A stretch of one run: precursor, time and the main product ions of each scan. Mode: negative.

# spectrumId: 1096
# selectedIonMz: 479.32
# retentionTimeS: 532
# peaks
* 479.32	100
//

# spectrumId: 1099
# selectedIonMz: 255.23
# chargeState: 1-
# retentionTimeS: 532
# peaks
* 255.23	100
//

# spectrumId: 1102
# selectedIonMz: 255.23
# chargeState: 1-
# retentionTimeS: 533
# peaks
* 255.23	100
* 237.22	1
//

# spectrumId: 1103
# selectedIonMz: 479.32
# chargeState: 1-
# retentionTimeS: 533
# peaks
* 479.32	100
//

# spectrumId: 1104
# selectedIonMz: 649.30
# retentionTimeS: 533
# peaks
* 448.13	22
* 126.91	100
//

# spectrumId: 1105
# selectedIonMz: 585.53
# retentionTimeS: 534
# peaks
* 256.24	14
* 255.23	100
* 126.91	3
//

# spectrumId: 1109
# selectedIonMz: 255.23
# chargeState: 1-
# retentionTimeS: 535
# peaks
* 255.23	100
* 237.22	1
//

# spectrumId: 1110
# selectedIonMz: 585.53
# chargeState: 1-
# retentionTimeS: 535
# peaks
* 256.24	15
* 255.23	100
//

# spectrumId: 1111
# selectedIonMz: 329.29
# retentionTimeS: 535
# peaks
* 329.29	100
* 314.25	4
* 313.26	9
* 311.28	16
* 268.24	3
//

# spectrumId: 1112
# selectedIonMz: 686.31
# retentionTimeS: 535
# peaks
* 641.57	14
* 348.72	12
* 312.29	14
* 255.23	13
* 126.91	100
//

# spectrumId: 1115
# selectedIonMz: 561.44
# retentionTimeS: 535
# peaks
* 256.24	12
* 255.23	100
* 126.91	10
//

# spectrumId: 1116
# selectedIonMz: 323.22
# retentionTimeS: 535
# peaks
* 255.23	100
//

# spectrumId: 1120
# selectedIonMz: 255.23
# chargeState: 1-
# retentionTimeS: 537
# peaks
* 255.23	100
//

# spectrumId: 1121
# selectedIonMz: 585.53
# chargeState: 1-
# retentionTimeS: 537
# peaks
* 256.24	14
* 255.23	100
//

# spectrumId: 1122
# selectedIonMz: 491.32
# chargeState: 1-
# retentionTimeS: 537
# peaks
* 491.32	100
* 126.91	14
//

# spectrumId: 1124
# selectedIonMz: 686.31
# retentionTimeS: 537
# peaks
* 641.58	48
* 454.21	20
* 312.29	34
* 126.91	100
//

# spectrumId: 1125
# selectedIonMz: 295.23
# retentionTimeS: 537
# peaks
* 295.27	100
//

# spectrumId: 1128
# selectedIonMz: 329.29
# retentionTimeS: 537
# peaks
* 329.29	100
* 329.26	4
* 313.26	9
* 311.28	8
//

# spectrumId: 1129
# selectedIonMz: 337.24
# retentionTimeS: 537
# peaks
* 255.23	100
//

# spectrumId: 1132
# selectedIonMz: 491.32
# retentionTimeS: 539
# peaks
* 491.31	100
* 429.24	20
//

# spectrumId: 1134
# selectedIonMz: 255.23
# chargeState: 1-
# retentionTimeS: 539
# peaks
* 255.23	100
* 255.20	1
* 237.22	1
//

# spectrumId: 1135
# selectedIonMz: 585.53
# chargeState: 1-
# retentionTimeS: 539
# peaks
* 257.24	2
* 256.24	17
* 255.23	100
* 126.91	2
//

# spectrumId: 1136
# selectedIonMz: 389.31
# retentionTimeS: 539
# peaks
* 329.29	100
//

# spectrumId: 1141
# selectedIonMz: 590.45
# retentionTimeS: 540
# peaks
* 590.45	98
* 256.24	18
* 255.23	29
* 126.91	100
//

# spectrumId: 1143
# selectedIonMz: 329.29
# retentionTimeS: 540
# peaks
* 329.29	100
* 313.26	11
* 312.28	3
* 311.28	5
* 269.25	4
//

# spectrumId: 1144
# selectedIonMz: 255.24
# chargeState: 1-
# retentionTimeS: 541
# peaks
* 255.23	100
* 237.22	1
//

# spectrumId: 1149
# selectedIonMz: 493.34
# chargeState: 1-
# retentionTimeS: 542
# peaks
* 493.43	4
* 493.34	100
* 363.19	4
* 126.91	5
//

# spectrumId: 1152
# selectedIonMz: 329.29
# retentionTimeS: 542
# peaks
* 329.29	100
* 314.26	3
* 313.26	9
* 311.28	10
//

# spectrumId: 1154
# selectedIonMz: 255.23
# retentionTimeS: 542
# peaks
* 257.24	1
* 256.24	17
* 255.23	100
//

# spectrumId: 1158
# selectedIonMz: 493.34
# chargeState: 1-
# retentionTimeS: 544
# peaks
* 493.34	100
* 363.19	4
//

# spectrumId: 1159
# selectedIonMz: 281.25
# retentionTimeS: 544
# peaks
* 281.25	100
* 280.24	9
//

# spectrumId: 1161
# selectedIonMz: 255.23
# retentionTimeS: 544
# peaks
* 255.23	100
* 237.22	1
//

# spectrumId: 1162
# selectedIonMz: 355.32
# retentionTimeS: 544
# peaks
* 355.32	100
* 255.23	7
//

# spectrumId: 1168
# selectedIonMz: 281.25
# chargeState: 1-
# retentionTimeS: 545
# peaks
* 281.25	100
* 235.56	1
//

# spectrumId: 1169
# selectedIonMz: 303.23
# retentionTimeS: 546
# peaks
* 303.23	100
* 256.24	25
* 255.23	6
* 219.09	9
//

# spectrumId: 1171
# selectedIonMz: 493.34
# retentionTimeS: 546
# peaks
* 493.34	100
* 363.19	22
//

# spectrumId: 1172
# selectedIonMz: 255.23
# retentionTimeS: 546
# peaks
* 255.23	100
* 255.19	1
* 237.22	1
//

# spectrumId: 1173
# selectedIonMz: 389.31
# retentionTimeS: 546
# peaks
* 329.29	100
//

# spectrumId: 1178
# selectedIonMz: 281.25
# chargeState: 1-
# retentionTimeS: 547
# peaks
* 281.28	1
* 281.25	100
* 263.24	1
//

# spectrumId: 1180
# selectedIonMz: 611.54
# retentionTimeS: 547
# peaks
* 534.35	2
* 533.35	3
* 282.25	17
* 281.25	100
//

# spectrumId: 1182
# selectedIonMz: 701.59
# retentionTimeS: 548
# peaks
* 657.43	12
* 656.43	15
* 656.42	24
* 655.42	65
* 643.58	16
* 642.57	53
* 642.39	6
* 641.58	100
* 502.37	7
* 476.28	12
* 456.27	8
* 446.08	7
* 313.29	12
* 312.29	36
* 305.00	11
* 126.91	43
//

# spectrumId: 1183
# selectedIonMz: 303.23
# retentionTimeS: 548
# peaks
* 303.23	100
* 289.16	15
* 256.23	13
//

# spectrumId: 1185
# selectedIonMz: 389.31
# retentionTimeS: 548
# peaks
* 329.29	100
//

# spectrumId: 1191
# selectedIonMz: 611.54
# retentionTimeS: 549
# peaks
* 534.36	2
* 533.35	2
* 283.26	3
* 282.25	17
* 281.25	100
* 281.22	3
//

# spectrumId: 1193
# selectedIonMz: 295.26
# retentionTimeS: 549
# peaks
* 295.26	100
* 239.91	34
//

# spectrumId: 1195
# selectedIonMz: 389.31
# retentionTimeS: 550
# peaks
* 329.30	100
//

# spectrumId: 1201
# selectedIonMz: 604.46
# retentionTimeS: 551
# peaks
* 604.46	100
* 604.43	14
* 126.90	90
* 106.87	15
//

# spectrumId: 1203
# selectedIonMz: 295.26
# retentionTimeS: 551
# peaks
* 295.27	100
//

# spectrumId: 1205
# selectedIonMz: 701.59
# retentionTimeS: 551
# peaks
* 656.42	20
* 656.40	7
* 655.42	72
* 643.58	12
* 642.58	53
* 641.57	100
* 313.29	9
* 312.29	11
* 126.90	41
//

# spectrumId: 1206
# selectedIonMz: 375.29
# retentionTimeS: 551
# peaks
* 281.25	100
//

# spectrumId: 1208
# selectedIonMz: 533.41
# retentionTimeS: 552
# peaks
* 533.35	8
* 475.39	11
* 474.39	42
* 473.39	100
* 325.93	6
* 220.09	5
* 126.91	51
//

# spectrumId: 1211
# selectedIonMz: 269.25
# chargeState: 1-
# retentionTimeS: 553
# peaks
* 269.25	100
* 251.24	4
//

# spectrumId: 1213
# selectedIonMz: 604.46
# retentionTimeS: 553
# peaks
* 604.46	69
* 467.23	10
* 253.11	10
* 126.91	100
//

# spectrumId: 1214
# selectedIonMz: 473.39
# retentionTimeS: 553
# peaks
* 473.38	100
* 473.28	16
* 402.62	16
//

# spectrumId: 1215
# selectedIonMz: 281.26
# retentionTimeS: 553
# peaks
* 281.25	100
//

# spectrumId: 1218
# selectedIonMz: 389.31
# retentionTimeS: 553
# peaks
* 329.29	100
* 295.27	79
//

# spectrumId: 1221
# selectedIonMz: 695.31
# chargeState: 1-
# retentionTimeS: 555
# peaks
* 695.36	2
* 695.31	100
* 655.42	2
* 447.13	1
* 321.16	1
* 297.13	2
* 197.04	2
* 126.90	5
//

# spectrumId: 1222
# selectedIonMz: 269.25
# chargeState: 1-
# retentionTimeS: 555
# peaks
* 269.25	100
* 269.23	2
* 149.05	4
//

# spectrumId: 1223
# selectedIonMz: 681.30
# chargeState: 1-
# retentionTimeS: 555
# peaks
* 681.30	100
* 447.13	10
* 126.91	70
//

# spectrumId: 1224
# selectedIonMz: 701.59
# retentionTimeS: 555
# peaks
* 655.42	12
* 643.58	13
* 643.56	11
* 642.58	67
* 641.57	100
* 641.52	5
* 496.29	5
* 312.29	12
* 280.95	5
* 126.90	28
//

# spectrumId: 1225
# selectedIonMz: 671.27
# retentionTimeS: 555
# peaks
* 671.26	34
* 499.02	21
* 256.23	17
* 126.90	100
//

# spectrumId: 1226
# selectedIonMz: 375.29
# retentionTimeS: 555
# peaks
* 281.24	100
//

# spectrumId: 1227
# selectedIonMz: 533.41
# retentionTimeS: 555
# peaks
* 533.35	11
* 475.39	7
* 474.39	54
* 474.36	10
* 473.39	100
* 126.91	62
//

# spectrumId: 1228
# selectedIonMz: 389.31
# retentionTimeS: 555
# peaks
* 329.29	100
//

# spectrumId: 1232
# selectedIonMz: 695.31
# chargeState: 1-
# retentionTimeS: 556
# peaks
* 695.48	2
* 695.31	100
* 126.91	3
//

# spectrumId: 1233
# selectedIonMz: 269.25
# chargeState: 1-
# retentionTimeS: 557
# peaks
* 269.25	100
//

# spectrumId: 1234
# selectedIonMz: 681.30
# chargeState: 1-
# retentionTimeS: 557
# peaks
* 681.30	74
* 282.25	11
* 237.15	9
* 126.90	100
//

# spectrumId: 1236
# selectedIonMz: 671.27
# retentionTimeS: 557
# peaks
* 671.27	55
* 126.90	100
//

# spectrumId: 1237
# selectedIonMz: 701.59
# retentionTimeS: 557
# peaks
* 701.53	5
* 656.42	5
* 655.42	10
* 643.58	17
* 642.58	54
* 641.58	100
* 313.30	9
* 312.29	11
* 126.91	21
//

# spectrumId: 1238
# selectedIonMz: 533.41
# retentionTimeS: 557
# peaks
* 533.36	5
* 475.39	7
* 474.39	35
* 473.39	100
* 457.36	4
* 255.24	4
* 126.90	40
//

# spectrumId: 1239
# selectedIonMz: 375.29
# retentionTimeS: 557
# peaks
* 281.25	100
//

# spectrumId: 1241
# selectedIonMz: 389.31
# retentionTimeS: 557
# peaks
* 329.29	100
//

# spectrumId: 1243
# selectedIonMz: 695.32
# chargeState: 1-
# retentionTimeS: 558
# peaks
* 695.31	100
* 447.14	6
* 126.91	16
//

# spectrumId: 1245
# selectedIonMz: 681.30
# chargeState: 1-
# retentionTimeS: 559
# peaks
* 681.29	49
* 126.91	100
//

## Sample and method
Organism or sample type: Asparagopsis taxiformis
MS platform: Bruker timsTOF
Preparation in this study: Freeze-dried biomass extracted with DCM:MeOH 2:1, fractionated by VLC (B', D', F', H', I'); Kinetex C18 reversed phase, water/acetonitrile with formic acid gradient, timsTOF Pro 2, negative ESI, DDA.
Run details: sampling year: 2022; material: gametophyte thalli; time: Summer; site: Shikmona; fractiontype: D'
Dataset: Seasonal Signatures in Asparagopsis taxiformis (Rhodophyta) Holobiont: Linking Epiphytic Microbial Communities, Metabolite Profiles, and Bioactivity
